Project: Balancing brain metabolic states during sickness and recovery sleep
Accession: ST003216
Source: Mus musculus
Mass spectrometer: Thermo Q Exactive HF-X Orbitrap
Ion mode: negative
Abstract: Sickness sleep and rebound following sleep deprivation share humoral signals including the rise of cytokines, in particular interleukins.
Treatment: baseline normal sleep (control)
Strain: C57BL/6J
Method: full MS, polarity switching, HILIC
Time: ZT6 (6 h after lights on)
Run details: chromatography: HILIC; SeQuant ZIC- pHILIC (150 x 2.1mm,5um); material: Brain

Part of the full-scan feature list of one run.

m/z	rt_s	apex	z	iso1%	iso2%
468.8408	962	1.6e5	-	-	-
731.7140	962	1.6e5	-	-	-
593.4380	962	1.6e5	-	-	-
678.0904	962	1.5e5	-	-	-
695.7606	962	1.5e5	-	-	-
720.7230	962	1.5e5	-	-	-
665.7788	962	1.4e5	-	-	-
647.4396	962	1.4e5	-	-	-
849.6886	962	1.4e5	-	-	-
341.3829	962	1.3e5	-	-	-
522.8064	962	1.3e5	-	-	-
346.8666	964	1.8e6	-	-	-
419.8451	964	1.7e6	-	-	-
470.8414	964	1.5e6	-	-	-
320.8854	964	1.3e6	-	-	-
80.0117	964	1.0e6	-	-	-
552.8103	964	6.1e5	-	-	-
642.7789	964	4.0e5	-	-	-
770.7253	964	3.4e5	-	-	-
404.8695	964	3.2e5	-	-	-
124.0014	964	3.0e5	-	-	-
716.7235	964	2.7e5	-	-	-
487.8186	964	2.4e5	-	-	-
626.7687	964	2.3e5	-	-	-
737.7380	964	2.3e5	-	-	-
763.7197	964	2.2e5	-	-	-
628.7591	964	1.9e5	-	-	-
480.3331	964	1.8e5	-	-	-
309.8942	964	1.8e5	-	-	-
453.8499	964	1.7e5	-	-	-
822.6885	964	1.6e5	-	-	-
758.7141	964	1.5e5	-	-	-
453.3326	964	1.4e5	-	-	-
705.7322	964	1.4e5	-	-	-
425.8301	964	1.4e5	-	-	-
408.8544	965	2.8e5	-	-	-
267.9029	965	1.4e5	-	-	-
121.0294	966	3.7e6	-	-	-
96.9695	966	1.2e6	-	-	-
434.8360	966	3.5e5	-	-	-
423.8449	966	3.4e5	-	-	-
401.8504	966	2.9e5	-	-	-
124.0402	966	2.6e5	-	-	-
480.8141	966	2.5e5	-	-	-
198.9427	966	2.3e5	-	-	-
502.8091	966	2.2e5	-	-	-
454.8327	966	2.1e5	-	-	-
381.8540	966	1.6e5	-	-	-
143.1076	967	3.0e6	-	-	-
355.8721	967	2.7e5	-	-	-
407.8356	967	2.5e5	-	-	-
460.8182	967	2.3e5	-	-	-
539.7817	967	1.9e5	-	-	-
691.7496	967	1.8e5	-	-	-
427.8320	967	1.8e5	-	-	-
197.9419	967	1.7e5	-	-	-
513.7999	967	1.6e5	-	-	-
650.7769	967	1.5e5	-	-	-
581.7854	968	4.0e5	-	-	-
174.9741	968	3.9e5	-	-	-
548.8126	968	3.8e5	-	-	-
570.7944	968	3.7e5	-	-	-
302.9027	968	3.4e5	-	-	-
614.7585	968	2.7e5	-	-	-
464.8173	968	2.3e5	-	-	-
475.8083	968	2.3e5	-	-	-
669.7676	968	2.2e5	-	-	-
486.8152	968	1.6e5	-	-	-
528.7911	968	1.5e5	-	-	-
559.8035	969	3.7e5	-	-	-
310.8774	969	2.8e5	-	-	-
396.8447	969	2.7e5	-	-	-
446.8227	969	2.3e5	-	-	-
543.7816	969	2.0e5	-	-	-
354.8535	969	1.8e5	-	-	-
411.8356	969	1.7e5	-	-	-
532.7906	969	1.4e5	-	-	-
490.7994	969	1.4e5	-	-	-
416.8663	970	3.0e6	1	3	-
636.7948	970	7.7e5	-	-	-
427.8571	970	7.6e5	-	-	-
537.8214	970	4.8e5	-	-	-
468.8168	970	3.4e5	-	-	-
244.9052	970	3.3e5	-	-	-
380.8510	970	3.0e5	-	-	-
317.8932	970	2.9e5	-	-	-
567.7906	970	2.3e5	-	-	-
647.7861	970	2.2e5	-	-	-
449.8392	970	2.2e5	-	-	-
589.7722	970	1.9e5	-	-	-
400.8444	970	1.9e5	-	-	-
350.8702	970	1.7e5	-	-	-
578.7813	970	1.7e5	-	-	-
582.7688	970	1.4e5	-	-	-
856.7229	970	1.4e5	-	-	-
129.0919	972	2.3e6	-	-	-
614.8126	972	7.4e5	-	-	-
204.9130	972	5.0e5	-	-	-
476.8040	972	3.7e5	-	-	-
446.8352	972	2.8e5	-	-	-
